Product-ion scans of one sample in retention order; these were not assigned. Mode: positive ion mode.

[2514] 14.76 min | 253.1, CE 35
91.0: 100, 112.2: 18, 150.1: 28, 151.1: 3, 163.1: 6, 168.1: 17, 180.2: 14, 192.2: 5, 193.2: 17, 194.1: 5, 207.1: 8, 208.1: 3, 209.1: 9, 210.2: 11, 211.1: 11, 212.2: 4, 213.1: 7, 217.1: 7, 223.3: 4, 224.2: 8, 225.2: 4, 228.9: 4, 230.9: 5, 234.3: 10, 235.3: 30, 236.2: 38, 237.2: 7, 239.6: 3

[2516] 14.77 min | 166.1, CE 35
120.1: 100, 124.1: 2, 125.1: 1, 149.0: 36

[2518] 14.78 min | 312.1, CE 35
114.1: 1, 145.0: 1, 231.1: 5, 249.0: 100, 266.1: 3, 271.2: 1, 277.0: 1, 284.3: 2, 293.4: 2, 294.7: 28

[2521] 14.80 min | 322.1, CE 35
125.0: 3, 143.1: 12, 218.2: 1, 250.9: 5, 269.0: 5, 276.3: 2, 287.0: 14, 303.5: 2, 304.9: 100

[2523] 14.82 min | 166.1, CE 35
120.0: 100, 124.1: 2, 125.1: 1, 148.0: 1, 149.0: 20

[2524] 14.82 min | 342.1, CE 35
179.0: 3, 180.2: 2, 289.2: 8, 297.1: 3, 298.2: 2, 306.3: 5, 306.9: 61, 324.9: 100, 333.2: 1

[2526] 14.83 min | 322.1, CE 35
125.1: 3, 143.0: 13, 217.1: 2, 218.1: 1, 250.8: 5, 268.9: 5, 276.2: 2, 287.0: 15, 303.1: 2, 304.4: 14, 305.0: 100, 306.1: 3

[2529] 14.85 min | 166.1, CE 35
120.1: 100, 124.1: 2, 148.0: 1, 149.0: 10

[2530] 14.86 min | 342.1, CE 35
135.1: 2, 142.1: 1, 179.1: 8, 180.2: 5, 210.1: 2, 288.6: 2, 289.3: 6, 296.1: 2, 297.2: 4, 298.3: 4, 305.2: 1, 306.6: 11, 307.2: 47, 319.2: 1, 323.3: 2, 324.1: 12, 324.9: 100, 332.8: 2, 333.7: 1

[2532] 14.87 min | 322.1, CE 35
125.0: 2, 143.0: 11, 217.1: 1, 250.4: 2, 251.1: 2, 268.9: 5, 276.1: 2, 277.2: 1, 287.0: 12, 303.1: 2, 304.9: 100, 305.9: 3

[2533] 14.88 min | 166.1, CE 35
120.1: 100, 124.1: 2, 125.1: 1, 148.0: 1, 149.1: 9

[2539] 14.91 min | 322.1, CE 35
125.0: 2, 143.0: 13, 193.1: 2, 250.8: 5, 268.9: 5, 276.0: 3, 278.3: 1, 281.2: 1, 287.0: 14, 293.9: 1, 303.4: 3, 304.3: 11, 304.9: 100, 312.9: 1

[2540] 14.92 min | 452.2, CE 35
141.1: 6, 177.2: 8, 181.2: 6, 199.0: 4, 207.1: 25, 217.0: 5, 219.2: 9, 231.2: 10, 235.1: 5, 237.1: 62, 240.9: 6, 249.1: 15, 255.1: 20, 258.9: 17, 267.1: 100, 272.5: 10, 273.2: 30, 277.1: 8, 285.0: 3, 294.4: 4, 295.1: 19, 302.9: 54, 305.1: 6, 320.0: 7, 339.0: 5, 381.1: 4, 399.1: 7, 434.3: 9

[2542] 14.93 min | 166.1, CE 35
120.1: 100, 124.1: 2, 148.2: 2, 149.1: 5

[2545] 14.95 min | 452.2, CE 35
141.1: 7, 145.2: 3, 163.0: 4, 177.0: 5, 181.2: 4, 189.1: 4, 207.1: 27, 217.0: 6, 219.2: 10, 231.2: 11, 235.1: 4, 237.1: 63, 241.1: 4, 249.1: 15, 255.1: 20, 259.0: 16, 267.1: 100, 272.4: 4, 273.0: 31, 277.0: 7, 295.1: 18, 302.9: 58, 305.1: 6, 320.1: 5, 339.0: 5, 381.0: 3, 399.0: 6, 434.3: 8

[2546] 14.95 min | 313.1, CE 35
185.0: 2, 201.1: 1, 203.1: 100, 267.1: 1, 294.8: 3, 295.4: 2, 304.3: 2

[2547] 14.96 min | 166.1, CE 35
120.1: 100, 124.0: 1, 148.0: 1, 149.1: 6

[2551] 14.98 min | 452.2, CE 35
141.0: 6, 163.0: 3, 177.1: 6, 181.1: 4, 199.1: 3, 207.1: 22, 217.1: 5, 219.1: 8, 231.2: 9, 235.0: 4, 237.1: 56, 241.2: 4, 249.2: 14, 255.1: 18, 259.1: 12, 267.1: 100, 273.0: 31, 277.1: 6, 294.3: 4, 295.0: 17, 302.9: 57, 305.2: 5, 319.4: 3, 320.1: 4, 339.0: 5, 381.2: 3, 398.9: 6, 434.3: 6

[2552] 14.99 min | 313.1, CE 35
135.1: 1, 185.2: 1, 201.1: 1, 203.1: 100, 267.1: 2, 268.2: 2, 269.3: 1, 294.7: 4, 295.3: 4

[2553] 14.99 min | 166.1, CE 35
120.0: 100, 124.1: 2, 148.0: 1, 149.0: 5

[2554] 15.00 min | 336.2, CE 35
174.2: 8, 190.0: 7, 207.1: 15, 247.3: 7, 261.3: 5, 263.5: 5, 264.4: 22, 265.3: 7, 266.1: 10, 273.1: 20, 277.6: 6, 279.3: 6, 290.1: 20, 291.2: 14, 292.3: 8, 293.4: 5, 294.5: 8, 295.3: 8, 300.1: 8, 301.0: 7, 306.3: 5, 307.4: 7, 308.2: 11, 318.2: 100, 319.2: 34, 321.3: 11, 326.9: 13, 336.5: 6

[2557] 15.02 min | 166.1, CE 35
120.1: 100, 124.0: 1, 149.1: 4

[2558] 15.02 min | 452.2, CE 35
141.1: 8, 177.2: 6, 188.8: 5, 207.1: 25, 217.0: 4, 219.3: 10, 231.2: 10, 235.1: 4, 237.2: 59, 249.1: 14, 255.1: 19, 259.0: 13, 267.1: 100, 272.5: 5, 273.1: 33, 277.2: 6, 285.0: 6, 294.9: 19, 302.9: 61, 305.3: 8, 306.3: 17, 313.3: 6, 320.1: 5, 349.3: 5, 381.1: 5, 389.2: 4, 398.9: 6, 434.1: 12

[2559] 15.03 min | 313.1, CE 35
107.1: 1, 134.9: 3, 169.0: 1, 185.1: 2, 203.1: 100, 211.8: 1, 227.3: 1, 249.2: 1, 254.3: 1, 256.2: 2, 266.1: 2, 267.2: 9, 269.2: 2, 271.3: 4, 272.2: 3, 278.1: 2, 284.5: 2, 285.2: 3, 294.5: 3, 295.2: 20, 296.2: 2, 297.3: 2, 298.4: 1, 299.6: 2, 303.6: 2, 304.4: 2, 305.3: 6, 313.3: 1

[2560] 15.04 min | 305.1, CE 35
130.1: 1, 146.2: 2, 157.3: 2, 158.1: 35, 202.2: 4, 243.2: 4, 259.1: 6, 261.2: 100, 269.1: 1, 287.1: 48

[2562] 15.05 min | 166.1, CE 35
120.1: 100, 121.1: 8, 124.0: 1, 125.3: 2, 126.1: 31, 143.8: 1, 144.6: 4, 147.0: 1, 148.0: 1, 149.1: 7, 153.2: 2

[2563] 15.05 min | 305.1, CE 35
146.1: 2, 157.1: 1, 158.1: 34, 202.2: 3, 243.2: 4, 259.1: 5, 261.1: 100, 287.1: 47

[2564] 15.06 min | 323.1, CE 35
161.2: 1, 193.0: 1, 260.1: 3, 263.2: 1, 273.4: 2, 277.2: 3, 279.3: 2, 280.4: 1, 285.4: 1, 292.0: 1, 305.1: 100, 306.3: 3, 307.4: 2, 313.5: 2, 314.3: 1

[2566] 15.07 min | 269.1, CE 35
112.1: 3, 113.1: 4, 163.2: 2, 165.2: 2, 166.2: 1, 191.2: 6, 199.2: 1, 206.6: 1, 207.2: 2, 209.1: 100, 210.2: 17, 211.1: 1, 223.2: 4, 224.2: 2, 225.2: 3, 227.1: 2, 228.1: 2, 233.2: 3, 234.3: 2, 235.2: 2, 241.3: 6, 251.2: 35, 252.2: 57, 253.5: 1, 254.3: 1, 255.1: 5, 260.4: 2, 269.2: 2

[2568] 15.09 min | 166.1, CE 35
120.1: 100, 121.1: 7, 125.9: 29, 143.8: 1, 144.6: 2, 145.8: 1, 147.0: 1, 148.0: 1, 149.0: 7, 153.3: 2

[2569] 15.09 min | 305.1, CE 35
146.1: 2, 157.2: 2, 158.1: 35, 201.4: 1, 202.1: 3, 219.2: 1, 243.1: 5, 259.1: 6, 261.2: 100, 269.1: 1, 287.0: 52

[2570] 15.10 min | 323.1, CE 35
143.1: 2, 146.0: 2, 193.2: 2, 194.0: 1, 238.3: 1, 259.3: 2, 260.1: 4, 261.3: 1, 263.3: 1, 273.4: 2, 277.1: 3, 278.2: 1, 279.2: 3, 281.9: 2, 287.5: 1, 292.3: 1, 293.2: 2, 295.2: 2, 303.2: 1, 305.1: 100, 306.1: 3, 313.4: 2, 314.2: 2

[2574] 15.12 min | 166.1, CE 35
120.1: 100, 121.1: 9, 126.0: 18, 144.3: 1, 149.1: 6

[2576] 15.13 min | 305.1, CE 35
130.1: 1, 146.1: 3, 157.3: 4, 158.1: 32, 173.2: 1, 202.1: 3, 243.2: 4, 259.2: 8, 261.1: 100, 262.3: 1, 263.9: 2, 269.1: 3, 277.2: 2, 287.1: 56, 288.2: 1, 291.6: 1, 295.8: 1

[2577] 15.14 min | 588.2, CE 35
226.2: 2, 227.1: 9, 244.3: 14, 327.2: 36, 344.2: 6, 345.3: 15, 428.1: 2, 438.2: 2, 456.3: 36, 459.2: 1, 467.4: 1, 474.2: 7, 499.2: 1, 542.2: 1, 544.4: 2, 552.4: 3, 553.3: 8, 570.2: 42, 571.2: 100

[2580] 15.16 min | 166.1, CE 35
120.0: 100, 121.1: 8, 126.0: 7, 149.0: 6

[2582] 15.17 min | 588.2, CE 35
226.1: 3, 227.2: 9, 244.1: 14, 327.3: 34, 344.2: 6, 345.3: 12, 428.3: 1, 438.3: 2, 456.2: 33, 467.2: 1, 474.3: 6, 525.2: 2, 542.3: 1, 543.3: 1, 544.5: 1, 552.4: 2, 553.3: 5, 570.2: 42, 571.2: 100

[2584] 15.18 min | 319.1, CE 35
149.1: 5, 157.1: 100, 185.0: 7, 186.9: 17, 199.1: 4, 213.3: 4, 231.4: 4, 246.2: 5, 253.2: 4, 256.2: 7, 257.3: 4, 259.3: 4, 269.4: 6, 273.1: 15, 274.2: 7, 275.3: 6, 276.3: 4, 278.1: 5, 290.2: 6, 290.9: 6, 295.6: 4, 300.5: 8, 301.1: 46, 302.1: 14, 303.4: 7, 304.4: 6, 310.0: 8, 319.4: 5

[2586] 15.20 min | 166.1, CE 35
120.1: 100, 121.1: 8, 126.0: 2, 149.0: 5

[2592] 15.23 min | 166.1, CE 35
120.1: 100, 121.0: 8, 149.0: 5

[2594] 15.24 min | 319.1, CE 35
148.1: 4, 149.1: 3, 157.2: 100, 185.1: 7, 187.0: 2, 191.4: 2, 204.3: 2, 213.2: 2, 216.2: 3, 220.2: 2, 229.2: 3, 257.1: 2, 261.2: 4, 273.2: 6, 275.2: 3, 276.3: 3, 278.3: 4, 283.1: 2, 291.2: 4, 300.3: 6, 301.2: 20, 302.2: 5, 303.4: 2, 305.2: 3, 309.2: 2, 309.9: 4, 310.7: 3, 319.3: 5

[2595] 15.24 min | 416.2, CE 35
145.1: 6, 163.0: 24, 166.2: 2, 180.1: 1, 181.0: 7, 218.1: 2, 218.9: 19, 235.2: 6, 236.2: 4, 236.9: 31, 271.2: 2, 287.2: 2, 289.0: 7, 324.2: 6, 325.1: 100, 342.7: 19, 353.3: 1, 369.4: 3, 370.3: 9, 371.2: 6, 372.3: 2, 380.4: 5, 381.0: 5, 386.2: 1, 397.4: 2, 398.2: 14, 399.0: 27, 407.0: 2

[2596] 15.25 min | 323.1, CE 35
146.1: 100, 175.1: 2, 263.2: 2, 305.0: 40

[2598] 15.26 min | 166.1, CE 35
120.0: 100, 121.1: 7, 149.1: 5

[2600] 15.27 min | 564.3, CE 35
166.2: 100, 325.0: 7, 398.2: 1, 399.3: 1, 435.2: 4, 490.2: 3, 546.3: 3

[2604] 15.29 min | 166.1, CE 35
120.0: 100, 121.0: 7, 149.0: 5

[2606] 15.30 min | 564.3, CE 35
166.1: 100, 325.1: 6, 398.3: 1, 399.1: 1, 417.3: 1, 435.1: 6, 458.3: 1, 489.5: 1, 490.2: 2, 492.2: 1, 546.3: 3

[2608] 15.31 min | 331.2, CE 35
120.2: 7, 166.1: 100, 169.2: 2, 203.0: 1, 211.0: 1, 242.1: 1, 273.2: 3, 285.3: 2, 287.2: 1, 302.9: 1, 313.3: 10, 314.3: 3, 324.7: 1

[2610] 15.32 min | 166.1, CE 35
120.1: 100, 121.0: 8, 149.0: 4

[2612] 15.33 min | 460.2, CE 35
166.1: 100, 442.3: 2

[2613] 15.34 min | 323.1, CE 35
146.1: 100, 263.2: 2, 305.0: 41

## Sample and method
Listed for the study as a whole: Medicago truncatula, blank sample
MS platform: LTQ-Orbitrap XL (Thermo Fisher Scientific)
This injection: cultivar: Jemalong A17; treatment: Unlabeled; organism: Medicago truncatula; tissue: shoot
Study: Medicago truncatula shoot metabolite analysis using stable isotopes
